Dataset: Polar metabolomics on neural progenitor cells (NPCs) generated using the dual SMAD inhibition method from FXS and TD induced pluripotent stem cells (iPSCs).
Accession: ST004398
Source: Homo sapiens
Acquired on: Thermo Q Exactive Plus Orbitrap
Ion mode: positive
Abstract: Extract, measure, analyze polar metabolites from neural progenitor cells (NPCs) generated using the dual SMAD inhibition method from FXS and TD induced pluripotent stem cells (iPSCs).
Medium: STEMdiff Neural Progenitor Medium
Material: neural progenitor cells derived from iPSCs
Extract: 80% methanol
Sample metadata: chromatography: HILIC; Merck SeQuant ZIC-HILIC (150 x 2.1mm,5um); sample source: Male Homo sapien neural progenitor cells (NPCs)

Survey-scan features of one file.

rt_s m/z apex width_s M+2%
814 78.956 3.7e4 22 -
816 242.999 7.6e4 122 -
816 330.072 6.8e4 95 -
816 236.149 3.6e4 11 -
817 99.067 6.5e4 124 -
817 151.112 4.9e4 16 -
817 139.098 4.5e4 23 -
817 362.211 3.9e4 11 -
817 508.003 3.7e4 11 -
819 215.154 6.2e4 9 -
819 176.143 4.8e4 45 -
819 389.345 4.7e4 56 -
819 178.097 4.4e4 36 -
819 83.050 4.2e4 23 -
819 151.075 3.9e4 13 -
820 255.231 5.3e4 67 -
820 127.112 4.1e4 16 -
820 171.138 4.0e4 11 -
820 223.154 3.8e4 13 -
820 234.149 3.7e4 21 -
821 122.060 4.5e4 22 -
821 161.082 4.3e4 11 -
821 147.055 4.3e4 26 -
821 222.149 4.3e4 19 -
823 268.212 7.7e4 24 -
823 169.086 4.6e4 27 -
823 171.157 4.0e4 32 -
823 275.175 3.9e4 19 -
823 108.081 3.9e4 20 -
824 183.974 4.7e4 46 -
824 256.263 3.6e4 17 -
826 280.983 1.1e5 176 -
826 303.920 5.5e4 121 -
826 170.092 5.5e4 119 -
826 140.071 4.4e4 83 -
826 315.272 3.9e4 22 -
826 155.982 3.7e4 14 -
826 124.004 3.2e4 13 -
827 300.891 6.6e4 78 -
827 157.170 5.0e4 36 -
827 97.084 4.5e4 42 -
827 302.965 4.2e4 23 -
827 225.148 3.6e4 16 -
827 251.070 3.2e4 14 -
829 163.033 3.9e4 17 -
829 139.112 3.5e4 27 -
830 300.983 6.2e4 72 -
830 191.092 5.7e4 133 -
830 143.118 5.3e4 57 -
830 199.096 3.9e4 10 -
832 217.950 9.5e4 154 -
832 111.044 6.4e4 359 -
832 215.154 5.5e4 33 -
832 325.143 4.0e4 14 -
833 184.133 4.8e4 114 -
833 213.112 3.4e4 17 -
834 120.089 4.7e4 43 -
834 88.095 4.7e4 26 -
834 166.123 4.1e4 20 -
836 340.883 4.2e4 12 -
836 137.107 3.7e4 6 -
836 377.926 3.3e4 17 -
836 75.064 3.3e4 16 -
837 214.099 5.3e4 57 -
837 160.181 4.2e4 30 -
837 171.157 4.2e4 17 -
837 311.944 3.2e4 14 -
839 171.101 3.9e4 19 -
839 257.152 3.7e4 16 -
839 123.060 3.3e4 14 -
840 151.112 4.0e4 12 -
840 301.931 3.3e4 12 -
842 99.044 5.5e4 64 -
842 142.142 4.6e4 16 -
842 183.138 3.6e4 19 -
842 297.242 3.6e4 10 -
843 124.052 4.0e4 35 -
844 181.108 4.1e4 10 -
844 137.096 4.1e4 29 -
844 124.004 3.9e4 13 -
846 115.054 4.8e4 23 -
846 127.112 3.5e4 10 -
847 302.965 3.8e4 14 -
849 158.922 4.7e4 24 -
849 125.096 4.5e4 79 -
849 183.149 3.7e4 12 -
850 244.902 4.0e4 10 -
850 256.263 3.9e4 19 -
850 232.169 3.8e4 17 -
850 222.149 3.3e4 13 -
850 251.070 3.1e4 12 -
852 121.101 5.0e4 22 -
852 147.055 4.1e4 13 -
852 115.076 3.8e4 45 -
853 190.050 4.5e4 50 -
853 196.118 4.4e4 16 -
853 239.932 4.0e4 19 -
853 111.081 3.6e4 35 -
855 167.081 5.0e4 93 -
855 123.092 4.1e4 13 -
